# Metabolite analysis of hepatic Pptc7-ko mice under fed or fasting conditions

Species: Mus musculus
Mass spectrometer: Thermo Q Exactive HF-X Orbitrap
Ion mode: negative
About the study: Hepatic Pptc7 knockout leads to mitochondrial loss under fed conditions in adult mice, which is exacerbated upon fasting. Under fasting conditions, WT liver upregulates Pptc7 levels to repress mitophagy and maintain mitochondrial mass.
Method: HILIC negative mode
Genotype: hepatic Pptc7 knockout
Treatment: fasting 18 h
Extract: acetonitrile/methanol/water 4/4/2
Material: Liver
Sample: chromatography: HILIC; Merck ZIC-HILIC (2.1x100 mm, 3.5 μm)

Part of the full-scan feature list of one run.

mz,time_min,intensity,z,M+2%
311.0720,7.67,9.5e5,-,-
207.0867,7.67,9.1e5,-,-
295.0667,7.67,7.8e5,-,-
277.0048,7.67,7.7e5,-,-
349.0813,7.67,7.2e5,-,-
415.1071,7.67,6.9e5,1,-
431.0847,7.67,6.6e5,-,-
305.0551,7.68,1.6e6,-,-
264.0044,7.68,1.1e6,-,-
343.0317,7.68,8.8e5,-,-
371.0806,7.68,6.6e5,1,-
294.0828,7.68,6.0e5,-,-
619.2890,7.69,7.6e5,1,-
126.9040,7.69,6.4e5,-,-
114.9352,7.71,2.0e6,-,-
303.2326,7.71,2.0e6,1,-
181.0498,7.72,4.4e6,1,-
215.0531,7.72,2.2e6,-,-
476.2777,7.72,8.5e5,1,-
227.1284,7.72,6.2e5,-,-
301.2171,7.73,7.5e5,-,-
120.0373,7.74,1.3e6,-,-
484.3640,7.75,2.0e6,1,-
141.1231,7.75,9.6e5,-,-
164.0569,7.75,7.3e5,-,-
89.0770,7.76,3.4e6,-,-
99.0077,7.76,2.3e6,-,-
89.0071,7.76,2.2e6,-,-
285.0937,7.76,1.4e6,-,-
242.0778,7.76,1.4e6,-,-
140.9074,7.76,1.1e6,-,-
263.0404,7.77,4.7e6,-,-
116.0244,7.77,2.5e6,-,-
155.8732,7.77,2.4e6,-,-
482.3483,7.77,2.4e6,1,-
280.0671,7.77,1.8e6,1,-
277.2169,7.77,1.6e6,1,-
281.0511,7.77,4.1e6,1,-
89.0789,7.77,3.6e6,1,-
148.9902,7.77,2.3e6,-,-
185.0115,7.77,1.9e6,-,-
172.0300,7.77,1.7e6,-,-
262.9893,7.77,1.6e6,-,-
171.0143,7.77,1.6e6,1,-
524.2781,7.77,1.5e6,1,-
178.8796,7.77,6.6e5,-,-
329.0163,7.77,6.5e5,-,-
187.0007,7.78,9.8e5,-,-
87.0078,7.79,3.8e6,-,-
458.3484,7.79,2.5e6,1,-
249.1856,7.79,1.7e6,1,-
205.9624,7.79,1.6e6,-,-
456.3327,7.79,1.4e6,1,-
157.8711,7.79,1.3e6,-,-
500.2782,7.79,1.3e6,-,-
89.2302,7.79,9.1e5,-,-
99.9246,7.79,8.3e5,-,-
871.6909,7.79,6.8e5,1,-
179.0552,7.80,3.3e6,-,-
307.0345,7.80,1.7e6,-,-
298.9893,7.80,1.6e6,-,-
186.0448,7.80,1.6e6,-,-
222.0107,7.80,1.5e6,-,-
313.0514,7.80,1.0e6,-,-
217.0112,7.80,8.8e5,-,-
271.1547,7.80,7.3e5,-,-
293.0335,7.80,6.6e5,-,-
247.0132,7.81,4.5e6,1,-
243.9676,7.81,4.1e6,1,-
251.2012,7.81,3.9e6,1,-
277.0238,7.81,2.3e6,-,-
261.0463,7.81,1.9e6,1,-
231.0355,7.81,1.9e6,1,-
88.8176,7.81,1.5e6,-,-
89.2295,7.81,1.5e6,-,-
291.0569,7.81,1.4e6,1,17
89.2734,7.81,9.4e5,-,-
584.3564,7.81,7.5e5,-,-
146.9818,7.81,7.4e5,-,-
241.2167,7.82,7.7e5,-,-
478.2936,7.83,1.2e6,1,-
140.9073,7.84,1.2e6,-,-
146.8495,7.84,7.2e5,-,-
428.3013,7.84,6.4e5,1,-
602.3460,7.84,6.1e5,-,-
430.3170,7.85,1.8e6,1,-
476.2777,7.85,1.5e6,1,-
223.1698,7.85,3.8e6,1,-
452.2779,7.86,4.3e6,1,-
582.3773,7.86,2.5e6,1,8
580.3621,7.86,1.2e6,1,-
508.3408,7.86,9.0e5,1,-
761.5813,7.87,1.6e6,1,-
120.0372,7.87,1.3e6,-,-
232.9791,7.87,6.0e5,-,-
97.0033,7.88,1.7e6,-,-
619.2886,7.88,1.5e6,1,8
114.0299,7.89,2.4e6,-,-
220.0318,7.89,1.8e6,-,-
85.0033,7.90,1.9e6,-,-
141.0459,7.90,6.9e5,-,-
199.1697,7.91,5.8e6,1,-
578.3461,7.91,2.6e6,1,-
197.1540,7.91,2.3e6,1,-
239.0393,7.91,1.2e6,-,-
636.3493,7.91,6.0e5,1,-
223.0195,7.92,4.2e6,1,-
299.0058,7.92,1.9e6,-,-
305.0228,7.92,1.1e6,1,-
88.9691,7.93,2.2e6,-,-
140.9075,7.93,1.9e6,-,-
114.9353,7.93,1.7e6,-,-
141.1229,7.93,1.1e6,-,-
140.9852,7.93,8.4e5,-,-
146.8497,7.93,8.4e5,-,-
141.1264,7.93,7.1e5,-,-
235.9532,7.95,4.1e6,-,-
170.9960,7.95,2.5e6,-,-
313.9307,7.95,1.6e6,-,-
286.9117,7.95,1.6e6,-,-
232.9242,7.95,1.4e6,-,-
92.9271,7.95,1.1e6,-,-
130.9912,7.95,1.1e6,-,-
283.0283,7.95,1.1e6,-,-
189.8566,7.95,7.8e5,-,-
126.9041,7.95,7.6e5,-,-
288.9086,7.95,7.3e5,-,-
189.8609,7.96,4.6e6,-,-
243.8989,7.96,4.4e6,-,-
144.8654,7.96,3.5e6,-,-
216.8798,7.96,3.0e6,-,-
217.8776,7.96,2.5e6,-,-
219.8446,7.96,2.4e6,-,-
146.8624,7.96,2.1e6,-,-
218.8760,7.96,1.7e6,-,-
171.8307,7.96,1.6e6,-,-
194.8526,7.96,1.6e6,-,-
187.8602,7.96,1.6e6,-,-
256.8215,7.96,1.5e6,-,-
221.8419,7.96,1.5e6,-,-
193.8534,7.96,1.4e6,-,-
202.0253,7.96,1.2e6,1,-
170.8323,7.96,1.2e6,-,-
626.3463,7.96,9.5e5,1,-
98.9480,7.96,8.1e5,-,-
225.9260,7.96,7.5e5,-,-
528.3089,7.96,7.5e5,-,-
172.8294,7.96,6.7e5,-,-
223.7978,7.96,6.2e5,-,-
82.9531,7.96,5.1e6,-,-
153.8677,7.96,4.2e6,-,-
191.8574,7.96,3.6e6,-,-
602.3463,7.96,2.3e6,1,-
203.0224,7.96,1.7e6,-,-
245.8944,7.96,1.7e6,-,-
172.8417,7.96,1.4e6,-,-
253.8263,7.96,1.2e6,-,-
174.8386,7.96,1.2e6,-,-
193.8148,7.96,1.1e6,-,-
244.8966,7.96,1.0e6,-,-
228.0087,7.96,9.9e5,-,-
141.0478,7.96,6.5e5,-,-
144.0010,7.97,2.2e6,-,-
201.8014,7.97,2.0e6,-,-
206.9740,7.97,1.4e6,-,-
83.0128,7.97,9.4e5,-,-
175.0241,7.97,7.9e5,-,-
213.9503,7.97,6.8e5,-,-
210.1493,7.97,6.7e5,-,-
140.9861,7.97,6.3e5,-,-
186.9239,7.98,5.4e6,-,-
159.9045,7.98,5.2e6,-,-
112.9870,7.98,5.1e6,-,-
111.0077,7.98,4.4e6,1,-
135.8938,7.98,3.1e6,-,-
128.8911,7.98,2.6e6,-,-
166.8349,7.98,1.5e6,-,-
121.9430,7.98,1.4e6,-,-
174.0763,7.98,1.3e6,-,-
132.8992,7.98,1.2e6,-,-
137.8909,7.98,1.0e6,-,-
415.1971,7.98,9.1e5,-,-
240.0985,7.98,8.7e5,-,-
168.8313,7.98,7.8e5,-,-
179.9549,7.98,7.7e5,-,-
261.0546,7.98,7.4e5,-,-
171.1381,7.98,7.4e5,-,-
258.0550,7.98,6.2e5,-,-
158.8458,7.99,1.8e6,-,-
269.1393,7.99,7.3e5,-,-
215.0320,7.99,7.1e5,-,-
556.3169,7.99,6.3e5,-,-
213.1126,7.99,6.1e5,-,-
94.9894,8.00,1.3e6,-,-
619.2886,8.00,1.0e6,1,-
112.9214,8.01,1.2e6,-,-
194.9550,8.01,8.1e5,-,-
554.3018,8.02,2.6e6,1,33
96.9211,8.02,2.0e6,-,-
504.3093,8.02,1.8e6,1,-
108.9009,8.02,1.6e6,-,-
94.9895,8.03,3.0e6,-,-
96.9865,8.03,1.1e6,-,-
110.8979,8.03,1.0e6,-,-
530.3016,8.04,2.2e6,1,34
144.0656,8.04,9.0e5,-,-
116.0343,8.04,8.3e5,-,-
117.0183,8.05,2.8e6,-,-
142.0500,8.05,2.8e6,-,-
112.9214,8.05,2.5e6,-,-
145.0609,8.05,2.0e6,-,-
144.8687,8.05,1.5e6,-,-
146.8657,8.05,1.4e6,-,-
168.9133,8.05,1.4e6,-,-
160.9067,8.05,1.2e6,-,-
114.9195,8.05,1.0e6,-,-
187.0968,8.05,8.9e5,-,-
145.0497,8.05,8.8e5,-,-
171.0766,8.05,8.4e5,-,-
152.9356,8.05,7.8e5,1,76
131.0340,8.05,7.7e5,-,-
232.9242,8.06,3.8e6,-,-
286.9117,8.06,3.6e6,-,-
130.8883,8.06,3.2e6,1,36
288.9086,8.06,1.6e6,-,-
578.3019,8.06,1.4e6,1,31
211.9294,8.06,1.1e6,1,-
176.9802,8.06,1.1e6,1,50
139.8960,8.06,1.0e6,-,-
170.9103,8.06,8.9e5,-,-
297.2432,8.06,8.9e5,1,-
212.9276,8.06,7.3e5,-,-
602.3023,8.06,7.2e5,1,29
234.9208,8.06,5.9e5,-,-
192.9579,8.07,2.8e6,-,-
138.8592,8.07,2.0e6,-,-
599.3201,8.07,1.2e6,1,-
602.3461,8.07,1.1e6,1,-
528.3092,8.07,8.7e5,-,-
151.0252,8.07,8.5e5,-,-
119.9460,8.08,5.0e6,-,-
135.8938,8.08,4.1e6,-,-
164.8385,8.08,3.5e6,-,-
186.9240,8.08,2.3e6,-,-
558.3336,8.08,1.7e6,1,34
166.8352,8.08,1.6e6,-,-
146.0813,8.08,1.2e6,-,-
159.0290,8.08,1.1e6,-,-
258.0553,8.08,1.1e6,-,-
556.3181,8.08,7.1e5,-,-
84.9502,8.08,5.4e6,-,-
71.0128,8.08,4.8e6,-,-
153.8677,8.08,4.6e6,-,-
254.0798,8.08,3.2e6,-,-
226.0119,8.08,3.2e6,-,-
155.8647,8.08,3.0e6,-,-
201.8014,8.08,2.4e6,-,-
135.9700,8.08,2.3e6,-,-
145.0133,8.08,2.2e6,-,-
189.8610,8.08,1.6e6,-,-
191.0191,8.08,1.5e6,-,-
137.8909,8.08,1.3e6,-,-
191.8573,8.08,1.2e6,-,-
193.8149,8.08,1.1e6,-,-
88.0393,8.08,1.1e6,-,-
124.9870,8.08,1.1e6,-,-
256.0766,8.08,1.1e6,-,-
85.0284,8.08,1.0e6,-,-
256.0590,8.08,9.5e5,-,-
228.0087,8.08,9.4e5,-,-
241.1077,8.08,9.3e5,-,-
137.9856,8.08,9.1e5,-,-
170.8323,8.08,8.6e5,-,-
258.0748,8.08,8.0e5,-,-
96.9688,8.08,7.8e5,-,-
115.0026,8.08,7.7e5,-,-
226.7743,8.08,7.3e5,-,-
154.8678,8.08,6.4e5,-,-
157.8617,8.08,6.3e5,-,-
224.8029,8.08,6.3e5,-,-
114.9348,8.08,6.0e5,-,-
192.8556,8.09,5.2e6,-,-
259.8159,8.09,4.6e6,-,-
508.3405,8.09,2.9e6,1,-
171.8307,8.09,2.4e6,-,-
144.8654,8.09,1.6e6,-,-
146.8624,8.09,9.6e5,-,-
194.9052,8.09,7.2e5,-,-
194.8526,8.09,7.0e5,-,-
173.8280,8.09,6.3e5,-,-
213.8793,8.09,6.0e5,-,-
580.3622,8.10,3.4e6,1,-
116.0244,8.10,2.1e6,-,-
506.3249,8.10,1.6e6,1,-
85.0033,8.10,1.4e6,-,-
116.9275,8.10,1.2e6,-,-
217.8778,8.10,1.2e6,-,-
130.9912,8.10,1.1e6,-,-
271.2277,8.10,8.9e5,-,-
187.8603,8.10,8.0e5,-,-
126.9041,8.10,7.4e5,-,-
189.8570,8.10,5.9e5,-,-
120.0373,8.11,1.5e6,-,-
269.2119,8.11,1.2e6,1,-
143.1070,8.11,1.1e6,-,-
140.9861,8.11,7.6e5,-,-
568.3619,8.11,7.4e5,1,-
619.2885,8.11,7.2e5,-,-
223.7977,8.11,6.7e5,-,-
504.3096,8.12,3.9e6,1,-
155.8732,8.12,2.9e6,-,-
281.0987,8.12,2.3e6,1,-
157.8711,8.12,1.7e6,-,-
98.9480,8.12,1.1e6,-,-
636.3494,8.14,1.4e6,1,-
599.3199,8.14,1.1e6,-,-
557.3209,8.14,1.1e6,1,-
537.3307,8.14,7.0e5,1,-
171.0266,8.14,6.4e5,-,-
123.9010,8.15,5.6e6,-,-
201.1126,8.15,4.5e6,1,-
112.9845,8.15,4.1e6,-,-
125.8992,8.15,2.5e6,-,-
119.9460,8.15,2.2e6,-,-
158.9382,8.15,1.9e6,-,-
253.0310,8.15,1.8e6,-,-
552.3306,8.15,1.1e6,1,-
241.1804,8.15,1.0e6,1,-
130.0500,8.15,1.0e6,-,-
162.9815,8.15,9.1e5,-,-
127.8963,8.15,7.8e5,-,-
478.2937,8.15,6.3e5,-,-
167.9308,8.16,2.0e6,-,-
140.9848,8.16,8.0e5,-,-
290.9449,8.16,7.0e5,-,-
540.3306,8.16,6.9e5,1,-
374.2446,8.16,6.2e5,-,-
140.9072,8.17,1.7e6,-,-
239.1648,8.17,9.4e5,-,-
243.1962,8.17,7.2e5,-,-
116.0244,8.18,2.4e6,-,-
98.9480,8.18,1.2e6,-,-
141.0478,8.18,7.2e5,-,-
169.9279,8.18,6.8e5,-,-
246.0744,8.18,2.5e6,1,-
141.1232,8.18,1.1e6,-,-
147.0791,8.18,7.0e5,-,-
84.9501,8.19,1.5e6,-,-
147.0441,8.19,1.2e6,-,-
140.9861,8.19,8.9e5,-,-
126.9040,8.19,7.9e5,-,-
130.0500,8.20,1.2e6,1,-
141.0464,8.20,7.1e5,-,-
114.9352,8.21,1.6e6,-,-
215.1647,8.24,6.3e5,-,-
80.9641,8.25,4.0e6,-,-
110.9747,8.25,1.7e6,-,-
197.9625,8.25,7.0e5,-,-
146.9075,8.28,1.4e6,-,-
524.2991,8.28,7.6e5,1,-
120.0372,8.29,1.4e6,-,-
85.0032,8.29,1.2e6,-,-
114.9352,8.30,1.8e6,-,-
199.0968,8.30,1.0e6,-,-
116.9334,8.30,7.8e5,-,-
141.1232,8.31,1.3e6,-,-
126.9040,8.31,8.3e5,-,-
147.0790,8.31,7.5e5,-,-
140.9073,8.34,1.7e6,-,-
99.0077,8.34,1.4e6,-,-
84.9501,8.34,1.3e6,-,-
146.8493,8.34,1.0e6,-,-
115.0754,8.34,1.0e6,-,-
130.1812,8.35,1.2e6,-,-
124.0006,8.35,1.1e6,-,-
111.0077,8.35,1.0e6,-,-
160.0607,8.35,6.0e5,-,-
226.0747,8.38,2.6e6,1,5
187.0968,8.38,1.6e6,1,-
215.0643,8.38,1.6e6,-,-
188.0452,8.38,1.1e6,-,-
131.0837,8.38,8.6e5,-,-
294.0933,8.38,8.5e5,-,-
359.1497,8.38,7.6e5,-,-
171.0655,8.38,6.3e5,-,-
141.0474,8.38,6.1e5,-,-
288.0763,8.39,2.9e6,1,-
208.9340,8.39,2.8e6,-,-
283.1637,8.39,2.2e6,1,-
272.0988,8.39,1.3e6,1,12
210.9310,8.39,1.3e6,-,-
296.6168,8.39,1.2e6,-,-
286.9117,8.39,1.0e6,-,-
130.9562,8.39,9.8e5,-,-
304.0523,8.39,9.7e5,-,-
370.0792,8.39,7.1e5,-,-
307.0467,8.39,6.9e5,-,-
378.1203,8.39,6.5e5,-,-
140.9860,8.41,8.5e5,-,-
119.9459,8.42,1.4e6,-,-
